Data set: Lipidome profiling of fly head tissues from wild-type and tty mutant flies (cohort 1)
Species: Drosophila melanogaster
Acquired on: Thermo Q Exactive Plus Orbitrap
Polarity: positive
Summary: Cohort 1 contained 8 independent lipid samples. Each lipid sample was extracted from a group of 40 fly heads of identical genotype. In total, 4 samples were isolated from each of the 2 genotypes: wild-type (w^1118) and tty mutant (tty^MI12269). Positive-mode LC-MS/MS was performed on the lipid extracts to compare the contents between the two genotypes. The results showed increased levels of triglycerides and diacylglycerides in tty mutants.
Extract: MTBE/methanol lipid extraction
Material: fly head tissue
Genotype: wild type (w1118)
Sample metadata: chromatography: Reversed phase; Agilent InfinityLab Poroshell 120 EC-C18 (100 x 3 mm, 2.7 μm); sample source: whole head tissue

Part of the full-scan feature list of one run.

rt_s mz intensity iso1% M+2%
907 673.608 1.2e5 - -
907 930.776 1.2e5 - -
907 838.677 9.3e4 - -
908 796.703 2.6e5 52 -
908 906.776 1.9e5 - -
908 423.456 1.0e5 - -
908 521.440 7.7e4 - -
908 402.228 7.1e4 - -
908 804.671 4.5e5 48 -
908 835.722 3.5e5 - -
908 466.498 2.2e5 43 -
908 492.514 1.4e5 - -
908 440.483 9.6e4 - -
908 749.612 8.0e4 - -
908 616.566 7.9e4 - -
908 725.569 6.8e4 - -
908 785.706 6.7e4 - -
909 954.597 6.5e5 - -
909 860.734 3.1e5 60 -
909 701.569 2.2e5 48 27
909 848.734 1.9e5 - -
909 774.733 1.8e5 - -
909 576.572 1.4e5 - -
909 563.916 1.3e5 - -
909 652.624 1.0e5 - -
909 564.989 8.7e4 - -
909 663.571 8.7e4 - -
909 459.424 8.5e4 - -
909 536.166 8.2e4 - -
909 526.556 8.2e4 - -
909 878.817 7.8e4 - -
909 816.707 7.3e4 - -
909 746.629 6.0e5 51 -
909 727.566 3.4e5 - -
909 805.711 3.3e5 - -
909 822.718 2.8e5 71 -
909 758.629 1.9e5 77 -
909 506.421 1.8e5 - -
909 813.660 1.5e5 - -
909 538.882 1.1e5 - -
909 306.264 9.4e4 - -
909 933.795 8.2e4 - -
910 746.599 2.9e5 - -
910 927.789 1.2e5 - -
910 793.674 1.0e5 - -
910 784.699 9.5e4 - -
910 772.273 6.5e4 - -
910 468.478 8.8e4 - -
911 440.382 3.8e5 21 -
911 739.585 1.9e5 - -
911 976.854 1.7e5 77 -
911 449.472 9.4e4 - -
911 830.686 1.6e5 - -
911 757.702 1.6e5 - -
911 820.729 1.1e5 - -
911 867.784 1.1e5 - -
911 705.544 9.7e4 - -
911 647.459 7.4e4 - -
911 491.519 6.1e4 - -
912 690.573 5.5e5 29 -
912 804.708 4.8e5 - -
912 727.584 1.4e5 54 -
912 451.378 7.2e4 - -
912 684.046 6.2e4 - -
912 699.595 1.1e5 - -
912 577.575 6.7e4 - -
912 578.523 6.2e4 - -
913 810.719 3.2e5 - -
913 908.791 2.1e5 - -
913 893.800 1.9e5 - -
913 886.749 1.3e5 - -
913 875.854 7.0e4 - -
914 876.801 1.0e5 - -
914 400.254 7.3e4 - -
914 365.320 6.2e4 - -
915 611.598 3.3e5 50 -
915 866.781 1.9e5 - -
915 740.588 8.1e4 - -
915 811.722 2.2e5 - -
915 909.794 2.0e5 - -
915 825.817 1.1e5 - -
915 475.487 7.9e4 - -
915 552.608 7.3e4 - -
915 728.666 7.2e4 - -
916 837.737 5.2e5 25 -
916 892.797 3.1e5 - -
916 797.732 2.8e5 26 -
916 731.559 1.8e5 - -
916 772.645 1.3e5 - -
916 710.030 9.6e4 - -
916 887.752 9.3e4 - -
916 661.528 9.0e4 - -
916 846.718 6.2e4 - -
916 777.643 1.4e5 - -
916 782.677 1.2e5 - -
916 704.588 1.0e5 - -
916 726.543 8.8e4 - -
916 660.594 8.7e4 - -
916 326.254 8.7e4 - -
916 677.588 6.7e4 - -
917 818.723 5.8e5 67 -
917 750.650 4.7e5 - -
917 849.737 1.3e5 - -
917 830.723 1.2e5 - -
917 593.587 1.2e5 - -
917 595.941 8.9e4 - -
917 900.743 8.2e4 - -
917 567.627 9.6e4 - -
917 777.753 9.1e4 - -
917 555.890 8.5e4 - -
917 710.426 5.8e4 - -
918 934.807 1.2e5 - -
918 318.191 1.1e5 - -
918 918.811 1.0e5 - -
918 453.394 2.6e5 - -
918 480.514 1.1e5 - -
918 724.717 1.1e5 - -
918 467.379 8.1e4 - -
918 800.749 7.5e4 - -
918 435.315 6.7e4 - -
918 463.487 6.2e4 - -
919 703.585 2.1e5 - -
919 566.624 2.1e5 - -
919 825.737 1.8e5 - -
919 473.440 1.5e5 - -
919 637.613 9.0e4 - -
919 628.624 8.9e4 - -
919 719.618 7.4e4 - -
919 741.643 7.4e4 - -
919 378.323 5.9e4 - -
919 919.814 1.1e5 - -
919 877.870 1.1e5 - -
919 757.574 9.3e4 - -
919 536.166 7.7e4 - -
919 614.572 6.0e4 - -
920 807.691 5.6e5 - -
920 862.750 5.2e5 59 -
920 1058.660 2.7e5 - -
920 840.693 2.1e5 83 -
920 803.767 1.7e5 - -
920 1060.667 1.3e5 - -
920 521.440 1.2e5 - -
920 711.236 7.8e4 - -
920 416.243 6.8e4 - -
920 765.576 5.9e4 - -
920 668.728 5.8e4 - -
920 833.707 2.5e5 - -
920 776.640 2.4e5 - -
920 682.744 2.0e5 - -
920 365.320 6.1e4 - -
921 824.733 3.0e5 - -
921 466.397 2.5e5 - -
921 823.748 2.2e5 - -
921 844.739 1.7e5 - -
921 464.293 1.3e5 - -
921 699.256 8.7e4 - -
921 850.750 3.6e5 66 -
921 876.765 2.0e5 - -
921 802.655 1.4e5 75 -
921 730.604 1.4e5 - -
921 379.336 1.3e5 - -
921 799.721 1.1e5 - -
921 366.264 8.0e4 - -
921 493.397 8.0e4 - -
921 407.283 7.9e4 - -
921 828.691 6.8e4 - -
921 736.013 6.5e4 - -
921 871.738 5.9e4 - -
922 812.655 2.7e5 - -
922 425.362 7.9e4 - -
922 767.616 4.3e5 - -
922 888.765 2.9e5 74 -
922 794.686 2.1e5 77 -
922 866.707 1.9e5 - -
922 894.811 1.1e5 - -
922 910.806 8.2e4 - -
922 451.487 7.0e4 - -
922 384.296 6.8e4 - -
923 832.703 4.9e5 - -
923 802.764 2.7e5 - -
923 1059.664 2.7e5 - -
923 491.410 2.5e5 - -
923 729.600 2.4e5 - -
923 644.598 2.0e5 60 -
923 591.947 1.7e5 - -
923 479.410 1.7e5 - -
923 743.606 1.3e5 - -
923 845.742 1.0e5 - -
923 917.800 9.2e4 - -
923 468.514 9.0e4 - -
923 904.797 8.3e4 - -
923 889.869 7.9e4 - -
923 834.238 7.3e4 - -
923 920.827 9.7e4 - -
923 432.332 7.3e4 - -
924 867.711 1.6e5 - -
924 955.820 9.8e4 - -
924 434.882 6.1e4 - -
924 801.680 2.1e5 - -
924 916.796 8.4e4 - -
